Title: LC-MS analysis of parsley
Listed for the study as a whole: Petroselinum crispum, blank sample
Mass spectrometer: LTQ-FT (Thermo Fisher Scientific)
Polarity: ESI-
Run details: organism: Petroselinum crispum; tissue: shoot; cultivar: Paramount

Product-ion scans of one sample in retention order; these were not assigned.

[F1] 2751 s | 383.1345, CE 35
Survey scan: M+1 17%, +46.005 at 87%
164.0080	40
179.0031	100
323.0682	2

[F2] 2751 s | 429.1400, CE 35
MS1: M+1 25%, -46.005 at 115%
158.9310	6
160.9024	8
249.2362	6
297.3729	33
349.3511	30
369.3300	32
383.1356	100
411.0167	2

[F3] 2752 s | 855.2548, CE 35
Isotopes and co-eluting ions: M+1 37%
383.1459	15
439.2921	13
457.2469	13
517.4124	18
607.0826	8
631.4002	12
647.1894	11
675.3279	44
678.2593	13
679.3691	100
693.4316	61
737.2769	75
739.1290	38
766.2213	9
767.2922	23
793.3710	17
795.4611	14
810.6334	9
811.5236	12
823.3885	9
832.9034	12
837.2023	37

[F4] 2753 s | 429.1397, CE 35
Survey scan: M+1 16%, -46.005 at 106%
149.1162	9
161.1615	11
233.1979	17
241.0438	17
264.8129	3
267.1154	54
285.1131	20
292.9679	17
366.1835	13
367.4544	9
369.3249	45
370.1915	5
383.0496	100
387.1958	5
398.1630	16
411.2539	9
413.2247	3
413.8864	10

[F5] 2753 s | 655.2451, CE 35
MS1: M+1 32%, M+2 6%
192.8217	5
215.2158	10
325.1498	6
355.3478	12
457.2079	100
491.5027	27
511.3597	47
513.0565	15
522.4261	5
524.2704	10
535.1562	12
553.6245	9
561.3079	5
577.3815	10
593.3406	20
595.3380	9
609.1424	8
611.1607	59
619.1685	27
636.1393	15
637.0493	31
637.6591	43

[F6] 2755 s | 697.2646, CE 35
337.2348	2
507.2197	11
521.4802	2
538.4015	11
539.2770	100
665.4124	8
678.4265	3
679.4255	11

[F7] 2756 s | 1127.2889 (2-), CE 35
441.1268	8
563.3082	100
789.2939	16
825.1646	4
929.5845	3
950.7979	6
951.6027	6
959.4370	9
1021.5338	14
1065.4888	9
1066.1323	3
1083.9132	12
1109.0590	37

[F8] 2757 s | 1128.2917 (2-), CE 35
563.2783	100
564.4344	39
617.0896	7
623.4557	8
624.3861	4
880.5381	6
925.4574	7
966.4370	4
982.5901	5
1007.5481	6
1037.2635	5
1064.4824	9
1065.3186	4
1066.3914	11
1084.6812	2
1105.7062	23
1109.7389	17
1113.5062	4

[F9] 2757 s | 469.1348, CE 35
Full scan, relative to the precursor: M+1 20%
325.1242	100
367.2097	7

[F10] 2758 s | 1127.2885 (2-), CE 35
563.4390	100
622.9874	31
690.5375	45
728.4504	14
895.7224	7
919.6616	80
950.5979	15
951.6244	31
1048.6250	24
1073.6213	23
1079.6412	19

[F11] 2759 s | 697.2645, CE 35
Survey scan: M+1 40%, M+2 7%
337.1605	9
338.1411	9
507.2733	12
521.5002	2
538.3780	22
539.2368	100
636.3770	3
637.3176	4
664.2903	3
665.4005	9
678.4261	2
679.5134	9

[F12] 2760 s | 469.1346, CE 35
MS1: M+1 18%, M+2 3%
325.1414	100
367.1891	5

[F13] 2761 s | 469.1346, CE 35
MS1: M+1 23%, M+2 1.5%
325.1134	100
367.1401	6

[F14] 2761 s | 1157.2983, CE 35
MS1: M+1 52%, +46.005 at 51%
563.4628	21
569.1744	64
863.4630	10
887.7294	31
999.2974	16
1108.4622	64
1109.6125	11
1113.2167	100
1126.8105	6
1139.6316	23

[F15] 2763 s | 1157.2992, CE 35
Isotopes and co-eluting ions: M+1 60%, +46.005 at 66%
425.3807	63
461.2058	20
563.3887	100
589.6661	96
593.3910	70
884.4513	57
935.2607	56
977.3857	23
1031.3376	17
1113.3566	90
1129.6287	22

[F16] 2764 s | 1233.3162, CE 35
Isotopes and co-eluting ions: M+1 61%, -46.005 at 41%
571.9615	21
621.0386	34
638.4792	65
639.7686	12
744.4645	13
932.7986	16
1057.7164	78
1101.5637	59
1105.4160	59
1171.6775	27
1187.0789	33
1201.0779	43
1212.3920	100
1214.2092	57

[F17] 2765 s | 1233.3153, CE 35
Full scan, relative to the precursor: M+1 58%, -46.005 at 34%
389.3039	25
638.4771	100
1000.9524	38
1071.3767	12
1212.0249	10
1213.3624	62

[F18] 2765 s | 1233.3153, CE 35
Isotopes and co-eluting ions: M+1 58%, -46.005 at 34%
397.2180	12
594.2610	36
632.2865	33
638.3339	24
639.6436	90
640.5588	48
918.8738	31
1107.2869	53
1146.2626	100
1169.6134	50
1173.5991	19
1197.4817	22
1203.0472	46
1213.6267	19
1214.2416	19

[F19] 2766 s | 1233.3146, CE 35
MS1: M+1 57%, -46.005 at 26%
631.2698	22
997.0450	35
1204.0137	67
1212.6162	15
1214.4143	18
1215.3914	100

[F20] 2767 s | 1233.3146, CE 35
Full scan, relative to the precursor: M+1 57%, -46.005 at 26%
387.2873	36
704.3179	23
724.3542	18
763.5972	34
939.2799	27
997.3514	24
1190.3684	100
1201.3983	51
1214.2913	69

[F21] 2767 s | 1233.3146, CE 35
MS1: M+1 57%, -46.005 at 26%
418.8458	34
593.4002	16
647.3810	56
747.3403	100
935.1302	25
1073.2468	77
1091.0551	15
1139.6021	36
1145.0959	20
1199.6528	32
1216.1594	50

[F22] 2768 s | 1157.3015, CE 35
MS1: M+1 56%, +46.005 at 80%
440.0129	11
563.2097	100
610.0927	92
857.5176	31
1013.7146	79
1061.6652	49

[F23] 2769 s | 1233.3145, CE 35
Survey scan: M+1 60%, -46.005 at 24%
603.7689	21
706.6172	31
789.3698	29
921.4840	35
934.2471	14
1153.0227	100
1158.7661	26
1171.4897	30
1190.0085	75
1216.4800	16

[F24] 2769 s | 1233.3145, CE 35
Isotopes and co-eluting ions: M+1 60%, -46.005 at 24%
495.2864	15
641.4349	12
755.0814	30
781.1151	5
809.1183	32
878.2258	22
952.4657	48
973.4885	25
983.6855	10
1061.1445	10
1145.2859	14
1158.9187	21
1191.8997	23
1199.9027	100
1204.4318	13
1214.8859	18
1216.5223	16

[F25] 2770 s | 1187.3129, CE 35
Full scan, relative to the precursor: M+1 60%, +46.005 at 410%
549.4478	26
591.1165	41
593.1382	100
634.9260	58
646.9413	24
769.4081	26
849.3966	63
893.5310	40
1127.5875	46
1167.3350	67

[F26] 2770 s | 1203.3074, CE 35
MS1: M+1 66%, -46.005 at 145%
759.4621	67
809.2030	8
832.0436	49
861.3074	100
957.5737	41
1087.7057	20
1158.6180	45
1184.6462	58
1185.9349	16

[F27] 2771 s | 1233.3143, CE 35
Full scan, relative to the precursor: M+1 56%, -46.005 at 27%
638.5959	11
729.2510	17
736.3364	50
737.3672	50
855.8501	9
911.5063	9
935.5800	16
980.7144	17
989.4821	6
1076.5814	68
1124.9135	6
1132.7699	11
1155.0540	23
1165.2648	11
1190.1104	43
1211.2642	100
1216.4860	44
1217.1354	11

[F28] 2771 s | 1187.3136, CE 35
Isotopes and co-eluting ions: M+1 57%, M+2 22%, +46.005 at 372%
400.0726	42
667.1965	45
1019.4020	86
1155.2767	100

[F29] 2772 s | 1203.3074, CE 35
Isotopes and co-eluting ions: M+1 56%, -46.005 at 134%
851.5420	100
986.4962	68
1041.3191	43
1111.6422	21
1159.4568	42
1183.4294	40

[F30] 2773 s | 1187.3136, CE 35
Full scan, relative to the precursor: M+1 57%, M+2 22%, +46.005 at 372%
461.3514	5
555.2446	4
593.1750	100
1143.9232	4
1156.1041	4
1169.3730	3

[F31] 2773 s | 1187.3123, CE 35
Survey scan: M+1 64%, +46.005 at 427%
593.3121	100
642.4709	3
652.3337	10
693.7260	6
719.6038	37
725.7394	5
849.0525	7
893.3743	4
981.4564	24
1139.5059	20
1142.8212	7
1155.5176	4

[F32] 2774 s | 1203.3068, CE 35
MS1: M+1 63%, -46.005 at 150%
665.1387	10
794.2944	27
824.2529	11
983.3342	77
1005.8406	58
1026.6061	49
1036.4083	23
1038.2964	42
1101.4305	62
1123.5601	26
1158.6860	100
1182.5496	58

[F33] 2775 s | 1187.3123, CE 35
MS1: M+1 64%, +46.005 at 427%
520.5513	3
593.2861	100
652.0161	3
893.5789	4
1011.6448	5
1100.5112	5
1169.3760	7

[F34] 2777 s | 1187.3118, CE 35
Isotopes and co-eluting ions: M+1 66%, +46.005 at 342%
401.3700	3
485.1609	2
547.2140	5
589.1691	2
593.2794	100
725.3158	7
887.5052	3
899.7634	4
990.3464	5
1006.0195	3
1024.4731	10
1065.5955	15
1095.5817	3
1099.7832	3
1124.1543	3
1125.2654	10
1128.5225	2
1143.3180	3
1157.1901	2
1168.0532	6

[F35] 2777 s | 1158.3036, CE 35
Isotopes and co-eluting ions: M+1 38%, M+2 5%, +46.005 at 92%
521.3040	7
563.2240	100
564.4167	11
593.2753	72
594.0140	4
594.6389	5
595.2451	4
663.4449	3
682.4200	3
777.5524	12
851.4017	7
858.0719	3
942.7126	16
961.2157	7
967.4526	4
1072.6682	11
1077.3666	6
1113.5532	23
1122.6398	11
1127.3590	6
1139.4158	7
1140.5339	9

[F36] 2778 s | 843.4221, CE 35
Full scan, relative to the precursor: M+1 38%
337.0466	3
343.3096	5
487.4464	3
505.4400	17
649.6327	4
663.9312	3
665.3861	36
667.5964	35
681.4186	4
763.5904	4
781.5751	8
795.6656	5
799.3643	3
807.5480	6
813.4302	15
824.8376	19
825.6081	100

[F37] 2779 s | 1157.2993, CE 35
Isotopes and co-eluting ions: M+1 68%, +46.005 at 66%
539.2967	10
563.3235	100
564.2609	32
593.2843	26
594.4753	32
637.3404	17
653.2633	14
721.1492	8
930.2671	23
981.4125	10
995.3695	14
999.6021	6
1023.5818	12
1032.4017	13
1072.8572	6
1107.3192	6
1113.3572	8
1114.2837	22
1125.4353	43
1135.9749	18
1137.6001	7
1139.9214	15

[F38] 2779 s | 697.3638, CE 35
337.2991	4
338.0982	3
359.3853	11
503.4857	5
507.1533	9
519.2519	3
520.5614	6
521.4562	34
538.6431	10
539.3323	100
561.5896	5
617.4780	4
619.4167	3
636.5348	3
637.4174	15
647.3916	3
653.3630	17
661.5006	4
665.3748	17
667.5936	9
678.3576	17
679.4707	65

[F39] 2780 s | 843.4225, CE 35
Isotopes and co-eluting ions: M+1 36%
343.3777	3
505.4282	18
649.5617	2
663.5148	3
664.9970	5
665.6420	21
666.4721	3
667.6112	30
681.4699	5
763.5009	3
781.5421	7
783.6553	7
795.2374	3
799.6093	2
807.5364	6
813.5738	8
824.4891	9
825.5161	100

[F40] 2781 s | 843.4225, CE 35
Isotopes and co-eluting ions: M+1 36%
335.2225	3
505.4503	17
506.3746	5
649.6514	5
665.4958	30
666.6315	11
667.5281	34
668.6077	9
737.3277	2
763.5178	4
781.5292	5
783.4246	4
799.5057	3
807.4319	6
813.6356	11
825.4943	100
826.5361	32

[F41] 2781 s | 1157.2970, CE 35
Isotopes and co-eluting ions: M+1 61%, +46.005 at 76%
505.8901	41
563.2339	36
564.5804	13
593.1694	100
594.0195	17
623.3777	12
693.6212	28
702.0236	14
709.2651	49
781.8478	13
806.4934	43
820.4753	16
945.4492	12
1005.1140	13
1035.4656	37
1060.9651	16
1108.1744	69
1113.3018	31
1114.4447	12
1126.6163	17
1139.0859	33
1140.0645	42

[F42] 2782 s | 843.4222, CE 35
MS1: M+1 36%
343.3186	2
487.2925	3
505.5468	20
649.4329	3
663.4583	2
664.5248	3
665.4684	20
666.5021	3
667.5767	29
681.6069	4
707.3757	6
737.4637	3
763.6767	5
781.5385	7
783.5270	5
799.2656	3
807.4584	5
812.0257	4
813.5861	7
824.4619	14
825.4750	100
826.4338	2

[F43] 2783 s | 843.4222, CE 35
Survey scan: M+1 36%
343.4221	4
505.4108	24
506.4529	5
649.5856	3
665.4775	22
666.5536	7
667.5068	35
668.5677	14
681.5610	2
763.5245	5
781.5895	9
782.8438	2
783.5189	6
807.5047	4
808.5402	3
813.5226	5
825.4581	100
826.4698	35

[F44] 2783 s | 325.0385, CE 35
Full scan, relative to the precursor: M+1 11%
245.0912	100

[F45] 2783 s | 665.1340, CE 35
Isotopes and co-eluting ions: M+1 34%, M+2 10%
216.0480	9
269.2020	7
284.0254	7
285.0219	9
299.2296	21
471.3586	10
483.3218	14
488.4509	51
489.3896	100
503.5128	45
507.2957	21
527.1082	10
545.1751	17
601.4066	12
602.9155	13
604.1147	13
605.2932	12
621.1961	32
623.4633	10
633.0771	20
646.4330	18
647.4282	60

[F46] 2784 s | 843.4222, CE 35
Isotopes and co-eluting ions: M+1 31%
343.2878	4
505.5333	18
506.3680	5
665.4315	18
666.5705	5
667.5117	25
668.5406	7
681.5783	3
707.4076	2
763.3453	4
764.3163	2
781.5986	6
782.6824	2
783.5219	3
807.4748	8
808.3791	2
813.5148	7
825.4988	100
826.5969	35

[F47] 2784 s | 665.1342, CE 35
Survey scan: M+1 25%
299.0576	21
341.2264	7
464.5678	4
467.7042	5
471.2328	12
488.2028	5
489.4642	100
502.8129	6
503.4727	5
505.4786	5
507.3769	20
521.4072	4
525.0691	6
547.6904	6
559.4657	7
603.3184	9
605.4791	31
619.1959	12
620.5464	6
621.5356	25
646.6498	14
647.4548	24

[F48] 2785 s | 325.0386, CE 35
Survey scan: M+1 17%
245.1024	100

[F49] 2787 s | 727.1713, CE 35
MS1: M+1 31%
271.0717	10
287.2889	13
361.0333	42
399.2330	8
432.2425	17
434.6802	44
456.8373	39
475.3221	12
521.5608	13
550.3362	8
584.8636	13
595.7692	28
604.3844	19
625.3368	8
665.1412	26
666.3463	100
667.2830	52
682.6699	49
684.3714	14
708.8445	34
709.5222	64
712.1624	9

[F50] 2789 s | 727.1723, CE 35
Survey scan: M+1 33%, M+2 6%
269.1298	22
287.3521	18
297.2852	54
343.2745	42
394.9926	100
446.1566	38
457.2266	11
477.5004	45
532.1314	10
545.4962	15
546.6378	14
550.2271	13
550.9980	70
552.9604	17
564.5494	41
565.6122	33
647.1398	46
666.4131	23
684.2115	18
685.5943	27
709.5234	83
711.4416	16

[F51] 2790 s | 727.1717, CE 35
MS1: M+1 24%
389.4427	35
523.9280	47
543.5391	14
549.4880	26
551.1998	21
582.3721	38
586.3065	14
604.3514	19
607.0131	17
628.6617	64
639.6237	17
666.9320	100
667.6030	7
682.2230	30
683.4867	31
684.9471	75
709.4877	34

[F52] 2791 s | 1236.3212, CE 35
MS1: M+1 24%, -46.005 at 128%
387.4129	5
521.9851	14
573.4625	5
605.0986	12
642.2209	99
747.2962	5
821.3597	24
855.2585	13
884.4182	5
1009.1028	26
1039.5017	37
1079.7119	11
1107.0602	4
1115.5425	14
1146.9163	6
1150.0989	11
1187.3088	11
1191.6125	100
1217.7917	30

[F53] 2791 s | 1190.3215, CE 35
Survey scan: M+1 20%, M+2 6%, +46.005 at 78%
545.3895	31
972.0306	8
1027.5553	25
1102.0430	14
1153.5247	29
1171.4857	100

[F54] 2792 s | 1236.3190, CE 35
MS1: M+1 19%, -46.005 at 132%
536.9933	26
605.3402	8
611.7434	21
641.1003	7
642.3247	100
783.3046	16
847.5406	13
911.0514	7
925.6771	14
981.9845	48
991.8236	9
1069.9495	17
1115.5735	7
1129.6577	18
1146.2126	11
1182.7654	5
1191.5913	18
1205.4855	6
1213.4438	26
1217.0879	8
1218.9780	12

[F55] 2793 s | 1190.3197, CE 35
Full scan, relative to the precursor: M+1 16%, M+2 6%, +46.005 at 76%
593.1583	5
617.1385	11
624.5780	7
683.0657	16
1013.6423	25
1028.3711	23
1101.5533	100
1171.4042	69

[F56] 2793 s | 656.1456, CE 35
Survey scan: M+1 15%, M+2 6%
593.2366	100
637.2948	3

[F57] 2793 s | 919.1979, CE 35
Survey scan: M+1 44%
325.1218	15
427.4164	2
580.8793	3
593.1572	5
606.6552	5
623.9489	2
645.7712	6
663.2385	2
699.2870	4
725.4598	4
737.9839	2
740.2416	3
743.4883	100
843.2708	3
857.7386	4
870.7641	2
874.2405	12
875.0463	3
883.3594	3
886.9554	3
901.3900	9

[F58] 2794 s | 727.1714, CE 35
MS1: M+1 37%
343.2006	4
457.3123	4
477.5724	5
505.3713	4
533.3691	5
565.5412	5
592.8339	8
595.3602	8
646.4907	15
666.4538	5
667.1815	15
668.5606	4
684.4197	5
696.5303	3
710.1181	100
712.4880	22

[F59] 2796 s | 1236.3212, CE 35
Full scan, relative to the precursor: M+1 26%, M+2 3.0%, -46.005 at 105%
353.2651	14
393.0746	23
438.3867	10
450.1285	17
576.4207	17
627.5742	23
642.1895	100
696.0428	30
800.2349	15
925.1096	17
936.7017	37
962.4456	14
1038.4489	7
1116.2086	6
1175.6232	17
1187.8098	40
1191.7534	5
1206.4082	17
1217.4448	14
1218.9108	14

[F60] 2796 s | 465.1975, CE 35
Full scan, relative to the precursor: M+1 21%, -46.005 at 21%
148.8910	2
220.8635	3
311.0591	11
419.1029	100

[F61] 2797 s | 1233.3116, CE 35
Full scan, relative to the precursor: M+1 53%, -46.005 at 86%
551.6786	12
638.4287	72
639.6000	11
799.2044	19
871.4409	25
921.0482	15
925.4087	100
933.7317	79
1020.9279	11
1178.6259	39
1218.0864	55

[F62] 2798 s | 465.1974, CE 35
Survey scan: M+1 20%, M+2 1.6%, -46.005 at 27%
220.9259	3
292.9857	2
311.0395	11
419.2110	100

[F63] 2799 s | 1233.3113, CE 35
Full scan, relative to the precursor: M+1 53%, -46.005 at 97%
443.9516	8
551.0726	14
578.3774	93
649.5044	67
663.6949	11
712.6410	10
751.2018	46
899.7009	13
912.7529	36
932.1133	14
933.5369	9
1055.2656	10
1071.8750	32
1189.4333	27
1212.9027	100
1214.4008	36
1215.4226	46
